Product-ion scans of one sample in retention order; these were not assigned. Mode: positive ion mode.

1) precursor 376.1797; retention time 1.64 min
283.095:88 280.122:48 279.119:134 261.110:170 235.129:43 234.117:65 233.112:999 176.988:60 171.092:48 148.989:38 137.054:54 136.051:387 130.979:66 129.077:33 127.059:35 116.043:194 115.008:41 110.043:42 86.069:31 70.031:141

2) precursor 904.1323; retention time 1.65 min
645.015:173 644.011:999 301.103:33 284.097:108 283.092:616 219.092:40

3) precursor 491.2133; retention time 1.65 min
427.212:74 341.096:58 335.077:76 315.047:53 283.097:80 263.058:143 261.118:53 250.104:54 246.028:105 245.115:48 244.149:78 235.099:70 233.018:71 231.142:48 230.143:113 229.138:999 197.106:57 183.130:112 183.028:57 182.025:613 181.042:48 171.056:246 169.112:50 169.040:57 164.012:105 141.043:47 129.075:82 127.061:47 115.058:66 100.995:56 88.009:47 86.030:57 70.031:87

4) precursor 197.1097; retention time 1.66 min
197.109:394 180.081:44 169.113:347 155.056:61 154.051:999 153.043:138 152.083:47 141.115:171 137.046:71 130.975:32 127.060:46 126.054:45 125.046:35 124.086:450 111.999:85 107.021:34 100.046:122 98.031:284 72.049:99 70.032:460

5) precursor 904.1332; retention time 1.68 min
645.010:125 644.012:999 284.095:123 283.093:526

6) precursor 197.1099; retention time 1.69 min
197.110:444 180.082:60 169.113:380 155.057:83 154.051:999 153.042:182 152.083:42 141.115:122 137.046:45 127.062:53 126.053:54 125.089:39 124.086:467 112.000:59 107.021:46 100.047:103 98.030:323 72.047:186 70.031:447

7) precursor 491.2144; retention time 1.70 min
427.213:55 381.209:66 341.172:53 341.099:45 299.068:46 287.138:53 263.056:53 246.028:81 230.142:155 229.137:999 183.128:88 182.025:573 172.059:46 171.052:149 164.013:65 153.047:48 143.059:57 139.029:50 129.076:51 124.016:45 115.059:50 100.994:88 70.032:115

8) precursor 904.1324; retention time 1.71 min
870.801:30 645.012:213 644.010:999 284.097:84 283.094:514

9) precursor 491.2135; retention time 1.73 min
392.173:108 341.096:47 263.055:141 254.153:48 246.032:75 244.109:65 237.120:52 235.101:74 230.141:61 229.137:999 221.039:130 217.113:78 212.118:49 199.053:79 183.126:82 183.031:55 182.024:398 171.055:286 156.055:50 155.061:74 138.041:48 130.039:69 129.076:159 100.993:91 84.050:82 70.031:65

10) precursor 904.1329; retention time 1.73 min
645.013:209 644.010:999 284.095:102 283.093:425

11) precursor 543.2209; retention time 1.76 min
363.076:89 345.064:64 336.087:41 335.083:235 333.050:47 317.068:128 301.104:49 299.062:58 284.095:159 283.092:999 244.113:80 237.119:40 230.098:41 226.140:41 189.068:62 155.058:65 144.060:39 129.074:39

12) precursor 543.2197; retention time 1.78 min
531.784:31 364.082:31 363.078:111 351.008:46 346.072:34 345.070:54 335.083:170 317.071:71 299.065:33 285.086:33 284.101:154 283.094:999 260.137:30 244.118:50 227.082:37 215.126:33 183.131:43 147.055:30 142.026:36 141.077:36 129.074:41 127.060:46 115.059:42 70.033:61

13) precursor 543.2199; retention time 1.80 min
530.231:34 363.079:106 345.064:124 336.082:61 335.080:290 333.043:52 317.070:99 301.104:35 299.048:40 285.102:43 284.129:42 284.096:123 283.093:999 244.111:50 235.069:45 222.106:34 189.068:36 171.057:36 155.061:91 115.059:38 110.044:35 70.031:50

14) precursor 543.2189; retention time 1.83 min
399.169:31 363.080:56 351.010:45 345.068:72 336.085:117 335.079:155 317.070:55 302.097:31 299.055:37 292.093:50 284.096:183 283.147:34 283.093:999 261.112:33 256.138:55 244.113:35 215.126:49 189.067:54 187.086:34 159.069:35 127.062:33

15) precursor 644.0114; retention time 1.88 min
644.009:999 622.038:56 455.193:63 286.129:90 189.067:64 136.053:49 129.075:101

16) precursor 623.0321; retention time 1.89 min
623.032:999 558.016:262 541.007:101 540.004:898 477.985:340 475.990:190 457.979:45 455.982:179 415.966:125 413.971:114 395.960:39 393.962:196 353.946:40 351.951:61 331.944:90 329.948:45 289.932:64

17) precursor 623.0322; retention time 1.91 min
623.031:999 558.015:274 541.008:96 540.004:886 477.985:334 475.991:173 457.979:48 455.983:153 415.966:124 413.971:133 393.963:188 353.946:51 351.951:74 331.944:105 289.931:59 287.935:40

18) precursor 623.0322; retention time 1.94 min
623.032:999 558.016:275 541.008:85 540.004:913 477.985:331 475.989:179 457.980:54 455.982:157 415.967:124 413.970:120 393.964:182 373.957:41 351.952:68 331.944:102 290.915:40 289.931:58

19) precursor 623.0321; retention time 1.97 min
623.032:999 558.016:277 541.007:90 540.004:849 477.986:337 475.990:187 457.979:47 455.983:160 415.966:113 413.971:125 393.964:186 353.948:42 351.950:70 331.944:88 291.926:40 290.915:41 289.931:51 269.924:39

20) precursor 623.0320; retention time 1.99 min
623.032:999 558.016:273 541.006:99 540.004:915 477.985:331 475.990:182 457.980:59 455.982:165 415.966:131 413.971:140 395.960:42 393.964:198 351.951:78 333.940:45 331.943:103 289.931:55 287.934:39 125.966:38

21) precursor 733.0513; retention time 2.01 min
645.021:139 644.011:999 623.043:45 622.030:313 602.021:46 386.015:47 377.009:241 303.126:87 167.001:45 148.988:120 130.976:117 115.010:62

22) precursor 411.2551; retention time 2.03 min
226.109:40 214.112:59 213.106:999 210.110:45 205.063:37 197.110:52 183.128:64 177.080:56 175.098:38 171.129:123 171.056:123 169.111:47 156.052:54 155.061:56 143.058:42 130.975:52 129.076:123 120.055:40 116.043:141 112.060:36 110.043:90 102.026:42 86.066:78 86.030:109 84.013:47 72.047:56 70.032:134

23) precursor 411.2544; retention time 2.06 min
383.081:51 267.108:40 227.123:40 226.141:41 226.102:57 214.107:123 213.106:999 212.126:41 189.061:54 183.131:70 171.126:106 171.054:91 167.070:47 136.052:78 129.078:115 127.060:47 120.054:88 116.045:192 112.059:46 110.043:102 86.029:95 84.050:69 70.032:147

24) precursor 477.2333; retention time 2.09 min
413.236:66 338.148:63 313.191:62 308.121:70 297.100:73 249.075:195 230.140:203 229.137:999 227.127:80 226.107:79 217.102:120 216.034:60 214.036:361 205.019:66 189.066:72 183.128:129 171.053:133 169.075:72 168.045:257 167.059:107 158.076:89 157.075:374 155.058:66 151.040:407 150.034:284 136.051:70 129.077:112 128.063:86 127.061:179 124.013:87 120.054:122 113.044:108 110.044:84 101.040:111 86.032:72 70.032:170

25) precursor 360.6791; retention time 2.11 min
355.153:158 339.197:67 337.141:99 303.163:93 289.149:141 269.142:88 253.112:96 251.136:169 244.114:125 242.107:67 236.102:71 235.105:115 227.052:64 226.103:226 223.141:207 208.131:70 207.130:179 197.079:72 181.039:64 176.097:225 166.040:132 156.056:160 155.059:80 152.057:76 139.063:64 136.049:71 129.078:690 129.042:81 116.043:599 115.058:88 112.058:64 110.044:999 86.029:82 84.049:253 84.014:128 70.031:273

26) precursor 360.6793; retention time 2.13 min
355.154:166 351.241:95 337.138:107 321.113:57 310.130:86 289.142:83 280.137:54 253.118:81 252.146:57 251.136:116 244.113:67 235.103:74 234.110:68 227.104:53 226.103:174 224.157:59 223.138:84 221.122:67 214.173:66 207.136:68 197.084:60 181.041:90 176.098:151 166.039:96 157.057:57 156.055:104 143.056:58 130.978:57 129.077:670 127.064:58 116.043:572 111.047:88 110.043:999 86.065:94 84.050:210 70.031:245

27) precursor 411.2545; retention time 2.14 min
313.145:36 225.050:33 214.109:137 213.105:999 195.098:36 183.130:50 175.098:33 171.129:146 171.054:76 169.111:33 158.069:33 143.057:83 136.049:40 129.077:122 127.062:41 120.054:56 116.044:236 115.059:39 110.042:74 86.065:52 86.029:33 84.050:42 72.048:83 70.031:147

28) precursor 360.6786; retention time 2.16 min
355.151:126 351.243:64 289.146:108 253.118:104 251.133:161 244.115:120 235.102:135 234.104:123 227.105:70 227.050:72 226.101:371 223.136:131 221.127:136 199.054:126 185.078:63 181.044:97 176.099:412 169.081:75 166.038:192 156.053:181 155.060:70 143.057:69 139.023:83 138.041:67 130.082:64 129.077:968 127.062:88 116.044:786 115.062:60 112.060:66 110.043:999 95.032:75 86.066:220 84.049:225 84.012:124 70.031:159

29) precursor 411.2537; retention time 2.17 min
214.109:151 213.106:999 183.132:55 175.095:42 171.127:124 171.055:86 155.059:39 143.092:34 143.057:47 136.052:30 129.077:89 120.053:52 116.044:158 112.059:30 110.042:76 84.049:53 72.047:75 70.031:127

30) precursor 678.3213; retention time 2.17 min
678.317:417 676.289:56 675.810:47 675.332:42 660.292:39 622.033:97 503.223:47 461.219:38 436.193:226 435.192:707 418.183:143 417.181:403 408.208:42 407.197:267 390.189:50 389.187:159 357.202:43 353.128:42 341.162:42 323.104:105 322.105:888 305.094:77 304.092:418 294.108:76 245.116:129 244.114:999 235.067:352 219.069:41 189.067:53 187.053:40 155.061:51 147.053:187 129.075:46 110.044:42 86.029:38 70.032:63

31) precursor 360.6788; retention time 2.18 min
360.682:49 355.152:113 351.241:71 338.145:45 337.142:112 289.146:138 253.117:109 251.136:123 244.116:75 235.106:168 234.108:89 227.052:63 226.102:161 223.137:66 209.075:51 207.131:85 197.147:54 181.038:78 176.097:299 175.097:45 166.039:91 156.055:118 139.026:69 138.042:45 130.077:49 129.077:790 127.063:50 120.056:46 116.043:755 111.047:88 110.044:999 86.065:88 86.029:59 84.049:226 84.013:141 70.032:211

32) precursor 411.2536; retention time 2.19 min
214.108:156 213.106:999 172.130:33 171.128:148 171.054:51 155.057:42 143.058:33 136.049:33 129.077:56 120.055:36 116.044:145 115.062:42 86.064:42 86.028:62 84.049:41 72.047:48 70.031:159

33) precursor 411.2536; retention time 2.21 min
214.109:151 213.106:999 171.128:126 171.056:40 155.058:41 129.076:80 127.061:65 120.053:31 116.044:217 110.044:61 86.066:36 84.013:34 72.048:69 70.032:218

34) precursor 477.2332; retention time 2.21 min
284.155:47 249.107:51 249.075:226 230.142:212 229.139:999 226.102:107 217.104:50 214.035:297 210.106:54 197.111:58 185.071:95 183.130:60 171.056:112 168.045:171 158.077:48 157.074:369 156.058:46 155.057:58 151.039:361 150.031:300 147.053:56 141.078:57 141.041:57 136.050:50 129.077:109 127.063:111 124.014:77 120.055:59 115.061:134 110.044:110 102.026:48 101.043:51 86.029:96 84.049:54 74.027:59 70.031:217

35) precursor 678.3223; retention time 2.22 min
678.319:466 676.308:74 675.345:42 660.319:37 622.028:45 514.237:35 436.193:114 435.193:480 418.185:76 417.184:211 408.201:36 407.196:307 389.182:129 358.203:39 357.204:48 356.188:39 331.157:34 323.108:89 322.104:494 304.093:353 295.115:35 294.112:64 245.116:118 244.114:999 242.099:36 236.073:58 235.068:277 226.100:40 189.070:72 171.054:57 169.075:34 155.058:79 147.053:143 143.058:37 115.059:35 70.035:38

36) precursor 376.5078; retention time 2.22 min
283.139:55 279.122:147 263.127:60 237.118:52 236.130:72 235.128:448 234.114:60 233.110:92 217.101:48 215.096:55 199.093:70 183.092:61 175.099:68 171.054:72 167.061:49 167.003:51 166.064:54 156.055:60 155.062:48 154.076:54 148.988:64 143.058:79 137.052:104 136.052:999 130.975:94 129.077:140 127.062:186 120.054:113 116.043:358 115.061:89 110.043:72 101.042:87 98.946:57 86.066:72 84.050:126 70.032:185

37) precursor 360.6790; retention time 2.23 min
360.679:102 355.153:124 351.243:65 337.141:159 289.147:183 279.134:45 253.114:100 252.138:40 251.134:159 244.114:81 235.102:130 234.107:71 227.101:44 226.102:220 224.158:48 223.139:90 221.124:79 209.073:60 207.131:153 199.054:46 181.040:85 177.103:43 176.098:240 166.040:129 156.055:107 155.060:40 130.079:48 129.077:783 117.047:44 116.043:746 111.047:107 110.044:999 86.065:148 84.049:235 84.013:112 70.031:204

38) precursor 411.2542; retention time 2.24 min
214.109:127 213.106:999 171.128:121 129.076:32 127.062:32 116.044:176 115.060:39 72.047:31 70.031:117

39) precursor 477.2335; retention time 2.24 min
413.231:77 312.183:43 283.130:45 268.116:44 249.077:107 230.143:126 229.138:999 229.102:55 226.105:47 214.036:234 211.092:48 187.088:71 185.071:93 183.128:93 181.075:41 171.055:77 168.044:232 167.061:42 166.070:41 157.075:205 155.060:121 152.042:40 151.039:284 150.031:298 136.052:72 129.076:172 127.062:114 124.013:46 115.059:62 113.042:54 110.043:94 86.066:64 86.030:52 84.048:80 70.031:197 68.999:43

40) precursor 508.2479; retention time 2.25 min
508.247:496 506.262:41 439.216:36 437.208:68 420.199:118 419.196:289 392.206:97 391.201:393 373.191:35 254.135:50 244.111:62 228.098:51 227.098:608 223.140:43 209.086:103 189.065:82 181.087:57 171.056:141 169.075:34 156.055:102 155.059:103 143.094:36 143.059:62 141.079:47 138.042:43 136.055:34 129.077:127 127.062:84 115.060:45 111.046:58 110.044:999 86.065:128 86.031:44 84.049:54 84.012:36 70.032:67

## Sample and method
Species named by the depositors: Skin microbe isolates
Instrument: impact HD
This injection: setting: human skin isolate; material: culture extract of skin isolate; medium: TSB; extract: SPE HLB, 100% MeOH elution
Project: Human Skin Microbiome Isolates
Keywords: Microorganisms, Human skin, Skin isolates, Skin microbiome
